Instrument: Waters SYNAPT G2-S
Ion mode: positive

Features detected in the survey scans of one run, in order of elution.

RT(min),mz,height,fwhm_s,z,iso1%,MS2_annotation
6.86,179.067,2.0e4,17,-,-,
6.86,480.275,1.4e4,17,1,28,
6.86,241.997,1.0e4,17,-,-,
6.86,337.251,7.9e3,17,-,-,
6.86,554.252,6.5e3,21,-,-,
6.86,379.134,6.4e3,17,-,-,
6.86,558.222,6.3e3,13,-,-,
6.94,420.133,2.1e5,24,1,18,
6.94,382.177,1.8e5,16,1,18,
6.94,338.188,9.8e4,16,1,17,
6.94,404.159,8.3e4,24,1,19,
6.94,118.065,2.6e4,16,1,10,
6.94,185.098,2.0e4,16,1,19,
6.94,333.065,1.0e4,24,-,-,
7.00,158.118,6.6e5,17,1,7,
7.00,188.070,1.1e5,17,1,11,
7.00,146.060,7.4e4,17,1,8,
7.00,144.081,2.0e4,17,-,-,
7.00,159.091,1.5e4,17,-,-,
7.00,281.008,9.9e3,21,-,-,
7.00,779.145,9.3e3,38,1,62,
7.00,170.060,9.3e3,17,-,-,
7.00,265.034,7.8e3,21,-,-,
7.07,196.073,1.8e5,16,1,7,
7.07,180.099,7.8e4,16,-,-,
7.07,467.071,2.1e4,26,1,22,
7.07,451.097,1.4e4,43,1,24,
7.07,511.097,9.3e3,26,1,26,
7.07,549.149,8.3e3,26,1,40,
7.15,615.086,3.2e5,17,1,28,
7.15,697.164,1.7e5,21,1,33,
7.15,807.127,1.4e5,17,1,38,
7.15,153.041,6.6e4,13,-,-,
7.15,779.241,3.8e4,21,1,39,
7.15,659.112,3.3e4,21,1,31,
7.15,677.122,2.5e4,17,1,34,
7.15,741.189,2.2e4,21,1,40,
7.15,136.014,2.2e4,13,-,-,
7.15,647.112,1.6e4,17,1,33,
7.15,729.189,1.2e4,21,1,43,
7.15,266.160,1.2e4,17,-,-,
7.15,110.035,1.2e4,17,-,-,
7.15,360.076,1.1e4,12,-,-,
7.15,839.153,9.3e3,17,1,37,
7.15,567.159,8.3e3,17,1,31,
7.15,823.269,7.7e3,21,-,-,
7.15,485.082,7.5e3,17,1,36,
7.15,599.113,7.4e3,29,-,-,
7.21,228.952,3.4e4,13,-,-,
7.29,244.078,2.9e4,17,1,9,
7.35,167.081,6.3e3,17,-,-,
7.43,104.107,1.2e5,29,1,6,
7.43,144.102,4.3e4,15,1,7,
7.43,182.058,9.6e3,15,-,-,
7.49,152.057,1.7e5,12,-,-,C5H6N5O+
7.49,322.053,8.9e4,12,1,10,
7.49,306.080,3.0e4,12,-,-,
7.49,135.030,2.3e4,12,-,-,
7.49,360.009,1.5e4,12,-,-,
7.49,344.035,1.1e4,12,-,-,
7.55,118.086,3.7e5,15,1,5,
7.55,156.042,1.0e5,15,1,5,
7.55,140.068,5.9e4,15,-,-,
7.55,112.052,9.6e3,12,-,-,
7.55,216.054,6.6e3,12,-,-,
7.63,153.066,7.2e3,25,-,-,
7.69,204.043,1.0e5,12,1,7,
7.69,101.017,3.1e4,12,-,-,
7.69,279.954,9.9e3,12,-,-,
7.69,263.981,8.0e3,12,-,-,
7.77,167.048,4.2e4,13,-,-,
7.77,126.022,1.2e4,13,-,-,
7.97,138.055,3.4e4,17,-,-,
7.97,229.154,3.2e4,12,1,13,
7.97,200.121,1.8e4,17,-,-,
7.97,141.048,1.0e4,17,-,-,
7.97,282.066,8.1e3,17,-,-,
8.03,137.071,9.0e4,12,-,-,
8.11,379.141,1.2e4,13,-,-,
8.11,335.152,9.9e3,13,-,-,
8.11,100.076,6.3e3,17,-,-,
8.17,120.102,9.4e4,17,-,-,
8.17,102.092,4.4e4,17,1,6,
8.17,184.144,9.5e3,12,-,-,
8.25,262.164,2.5e5,17,1,11,
8.25,138.055,7.6e4,13,1,7,
8.31,833.008,9.7e3,33,1,24,
8.31,848.982,6.6e3,29,-,-,
8.39,204.123,2.5e5,16,1,8,
8.39,136.076,3.1e4,12,-,-,
8.39,145.050,2.6e4,21,-,-,
8.39,119.049,2.4e4,12,-,-,
8.39,123.044,1.7e4,12,-,-,
8.39,147.044,1.5e4,12,-,-,
8.39,165.054,1.2e4,12,-,-,
8.39,169.986,8.4e3,43,-,-,
8.45,201.933,3.1e4,33,1,3,
8.45,185.959,1.9e4,38,-,-,
8.45,348.928,1.6e4,26,1,7,
8.45,364.902,1.5e4,26,1,7,
